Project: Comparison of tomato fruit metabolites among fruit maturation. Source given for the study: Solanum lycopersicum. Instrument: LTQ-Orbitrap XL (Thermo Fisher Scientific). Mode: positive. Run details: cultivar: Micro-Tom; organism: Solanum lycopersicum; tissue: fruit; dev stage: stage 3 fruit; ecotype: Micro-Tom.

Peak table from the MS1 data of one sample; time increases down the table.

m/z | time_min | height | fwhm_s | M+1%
195.088 | 0.29 | 4.1e5 | 23 | -
199.157 | 0.29 | 5.4e4 | 8 | -
272.942 | 0.67 | 9.3e4 | 6 | -
547.935 | 0.67 | 7.5e4 | 6 | -
160.181 | 0.69 | 3.3e5 | 9 | -
112.112 | 0.69 | 9.4e4 | 7 | -
170.059 | 0.69 | 7.5e4 | 6 | -
283.026 | 0.69 | 6.9e4 | 10 | -
562.336 | 0.69 | 6.6e4 | 5 | -
425.952 | 0.71 | 4.2e5 | 5 | -
270.945 | 0.71 | 4.1e5 | 5 | -
410.923 | 0.71 | 4.0e5 | 5 | -
337.969 | 0.71 | 3.7e5 | 5 | -
269.949 | 0.71 | 3.6e5 | 5 | -
496.908 | 0.71 | 3.4e5 | 5 | -
398.906 | 0.71 | 2.9e5 | 5 | -
498.906 | 0.71 | 2.8e5 | 5 | 42
353.947 | 0.71 | 2.5e5 | 5 | -
255.939 | 0.71 | 2.5e5 | 7 | -
442.986 | 0.71 | 2.4e5 | 5 | -
497.909 | 0.71 | 2.3e5 | 5 | -
468.914 | 0.71 | 2.3e5 | 5 | -
199.155 | 0.71 | 2.2e5 | 9 | -
329.005 | 0.71 | 2.2e5 | 5 | -
411.924 | 0.71 | 2.1e5 | 5 | -
400.939 | 0.71 | 1.8e5 | 5 | -
312.920 | 0.71 | 1.8e5 | 5 | -
412.921 | 0.71 | 1.8e5 | 5 | -
130.965 | 0.71 | 1.7e5 | 6 | -
296.943 | 0.71 | 1.6e5 | 5 | -
286.958 | 0.71 | 1.5e5 | 5 | -
257.977 | 0.71 | 1.4e5 | 5 | -
339.967 | 0.71 | 1.4e5 | 5 | -
426.901 | 0.71 | 1.3e5 | 5 | -
269.011 | 0.71 | 1.3e5 | 5 | -
240.953 | 0.71 | 1.2e5 | 5 | -
357.000 | 0.71 | 1.2e5 | 5 | -
444.983 | 0.71 | 1.1e5 | 5 | -
331.003 | 0.71 | 9.7e4 | 5 | -
577.702 | 0.71 | 9.3e4 | 14 | -
